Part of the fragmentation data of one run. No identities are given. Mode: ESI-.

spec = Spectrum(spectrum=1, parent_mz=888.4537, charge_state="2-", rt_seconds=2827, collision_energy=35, masses=[831.222,1289.653,870.811,879.592,1290.767,354.251,514.468,1011.578,717.534,469.450,1029.560,772.498,336.365,694.307], heights=[100,38,26,24,18,17,12,11,9,8,8,7,6,6])

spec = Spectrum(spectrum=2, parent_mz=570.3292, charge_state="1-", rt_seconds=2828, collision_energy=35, masses=[439.290,374.253,552.372,212.163,226.090,395.298,243.097], heights=[100,79,11,9,7,5,4])

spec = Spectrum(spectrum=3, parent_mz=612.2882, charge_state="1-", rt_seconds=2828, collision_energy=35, masses=[370.295,594.402,352.221,241.202,239.136,576.374,374.185,465.238,223.172,308.267], heights=[100,68,64,35,14,8,6,6,5,5])

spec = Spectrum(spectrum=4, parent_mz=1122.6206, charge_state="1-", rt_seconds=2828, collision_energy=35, masses=[993.565,507.452,1104.551,654.512,1078.680,750.303,878.560,825.270], heights=[100,27,14,13,9,8,8,6])

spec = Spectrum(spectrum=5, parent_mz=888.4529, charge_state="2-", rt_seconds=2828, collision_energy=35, masses=[831.270,879.664,1289.672,870.810,1290.635,832.061,354.280,514.467,717.685,1029.606,1011.453,1291.492,694.213,469.398], heights=[100,66,40,28,20,16,15,15,10,9,9,9,9,7])

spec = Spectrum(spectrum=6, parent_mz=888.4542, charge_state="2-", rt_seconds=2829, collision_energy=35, masses=[831.184,1289.638,879.534,354.333,871.018,514.551,772.467,1290.738,1029.467,1011.608,694.147,870.364,717.553,469.328], heights=[100,49,39,19,17,17,14,13,12,11,11,8,8,7])

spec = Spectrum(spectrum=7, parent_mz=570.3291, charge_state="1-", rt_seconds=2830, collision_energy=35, masses=[439.300,374.260,552.485,212.169,395.279,243.205,216.223], heights=[100,73,9,7,4,4,4])

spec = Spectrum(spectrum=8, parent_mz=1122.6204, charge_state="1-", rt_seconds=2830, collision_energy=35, masses=[993.699,507.392,654.514,1104.571,750.347,878.562,825.519,1078.626,489.391], heights=[100,30,12,11,9,7,7,6,6])

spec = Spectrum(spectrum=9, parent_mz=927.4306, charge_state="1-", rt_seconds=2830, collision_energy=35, masses=[909.414,847.576], heights=[100,15])

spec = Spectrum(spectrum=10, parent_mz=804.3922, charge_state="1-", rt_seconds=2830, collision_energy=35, masses=[786.408,374.298,489.358,636.518,428.325,639.379,742.476,595.385], heights=[100,32,17,17,8,8,5,4])

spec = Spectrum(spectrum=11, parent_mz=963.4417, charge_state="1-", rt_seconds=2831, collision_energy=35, masses=[945.414,883.426,789.500,859.425,865.477,927.396], heights=[100,35,13,7,6,4])

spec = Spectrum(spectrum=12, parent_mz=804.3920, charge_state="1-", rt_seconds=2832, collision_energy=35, masses=[786.404,374.283,489.398,636.401,428.277,639.327,742.473,595.422], heights=[100,24,17,15,9,9,5,4])

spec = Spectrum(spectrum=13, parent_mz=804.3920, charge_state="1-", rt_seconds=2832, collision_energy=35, masses=[786.416,787.458,374.238,636.408,489.323,639.293,428.400,637.422,375.282,490.326,595.437], heights=[100,50,26,20,17,11,9,7,7,5,4])

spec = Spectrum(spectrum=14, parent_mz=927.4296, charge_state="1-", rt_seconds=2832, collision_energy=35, masses=[909.376,847.509], heights=[100,15])

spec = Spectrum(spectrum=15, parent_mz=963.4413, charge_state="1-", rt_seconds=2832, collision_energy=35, masses=[945.396,883.424,789.559,859.488,865.513,771.467,927.435], heights=[100,39,16,6,5,5,4])

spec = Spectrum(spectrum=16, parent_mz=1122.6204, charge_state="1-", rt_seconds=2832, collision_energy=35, masses=[993.596,507.471,1104.552,654.552,750.403,1078.696,878.544,825.496], heights=[100,28,13,10,9,8,7,6])

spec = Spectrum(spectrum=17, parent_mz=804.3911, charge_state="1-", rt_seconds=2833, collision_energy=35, masses=[786.428,374.266,636.378,489.392,428.214,639.360,471.301,595.359,742.425], heights=[100,23,20,15,9,8,5,4,4])

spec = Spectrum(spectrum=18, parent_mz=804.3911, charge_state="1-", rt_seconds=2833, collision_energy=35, masses=[786.426,787.430,374.270,636.389,489.312,428.308,639.308,637.408,375.363], heights=[100,41,31,19,16,9,8,6,4])

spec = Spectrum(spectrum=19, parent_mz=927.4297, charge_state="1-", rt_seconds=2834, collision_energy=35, masses=[909.409,847.430], heights=[100,16])

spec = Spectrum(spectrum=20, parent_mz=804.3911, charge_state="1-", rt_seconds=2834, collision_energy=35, masses=[787.413,788.444,374.231,375.241,637.402,490.345,640.342,489.304,429.352,636.523,638.438], heights=[100,33,18,16,15,11,10,8,5,5,4])

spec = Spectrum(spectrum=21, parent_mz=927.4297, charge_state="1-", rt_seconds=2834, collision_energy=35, masses=[910.433,909.600,848.458], heights=[100,41,12])

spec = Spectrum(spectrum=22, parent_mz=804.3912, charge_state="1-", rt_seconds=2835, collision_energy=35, masses=[786.440,787.513,374.244,636.407,489.309,639.363,428.313,637.433,375.216,595.462], heights=[100,38,28,21,18,11,9,7,6,4])

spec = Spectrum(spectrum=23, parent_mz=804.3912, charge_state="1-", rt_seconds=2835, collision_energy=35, masses=[787.434,788.463,637.354,375.286,374.205,490.332,429.270,489.297,428.297,638.373,743.484,636.349,744.522,640.392], heights=[100,65,19,18,15,11,7,6,6,6,5,5,5,4])

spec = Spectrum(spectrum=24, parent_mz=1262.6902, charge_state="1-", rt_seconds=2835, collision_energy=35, masses=[918.506,790.479,1245.584,1244.621,936.605,773.472,1220.651,1016.528,901.552,1227.361], heights=[100,19,17,12,11,9,8,5,4,4])

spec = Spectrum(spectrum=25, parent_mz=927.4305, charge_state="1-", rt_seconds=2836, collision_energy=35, masses=[910.460,909.599,848.563,847.562], heights=[100,47,10,6])

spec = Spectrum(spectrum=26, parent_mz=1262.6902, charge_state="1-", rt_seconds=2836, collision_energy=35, masses=[918.555,919.513,1245.647,790.516,936.558,1244.685,1220.637,791.575,773.477,1246.649,1016.495,901.544,1221.650,693.565], heights=[100,39,18,17,13,12,8,7,7,7,6,5,5,5])

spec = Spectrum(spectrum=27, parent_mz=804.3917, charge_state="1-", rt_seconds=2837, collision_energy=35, masses=[787.390,788.427,637.397,374.195,375.235,490.382,640.296,489.452,429.363,743.458,428.355], heights=[100,25,16,15,14,10,8,8,5,5,5])

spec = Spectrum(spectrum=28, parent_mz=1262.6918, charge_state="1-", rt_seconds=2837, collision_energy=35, masses=[918.498,790.568,1245.618,936.527,1244.598,1220.697,773.587,1016.581,901.552,693.497,807.633,876.469,1033.557], heights=[100,20,18,11,11,10,8,7,6,5,5,5,4])

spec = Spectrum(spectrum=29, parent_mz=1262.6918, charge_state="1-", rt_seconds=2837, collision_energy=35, masses=[918.513,919.538,1245.633,790.462,1244.748,936.537,773.470,1246.627,1220.661,791.551,1016.476,1221.691,937.591,901.456], heights=[100,37,20,19,12,12,8,8,8,7,5,5,4,4])

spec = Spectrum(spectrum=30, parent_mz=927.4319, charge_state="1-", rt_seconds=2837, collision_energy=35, masses=[910.499,909.551,848.605], heights=[100,22,15])

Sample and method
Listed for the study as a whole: food metagenome, blank sample
MS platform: LTQ-FT (Thermo Fisher Scientific)
Sample: organism: food metagenome; food: Cheeses (processed)
Project: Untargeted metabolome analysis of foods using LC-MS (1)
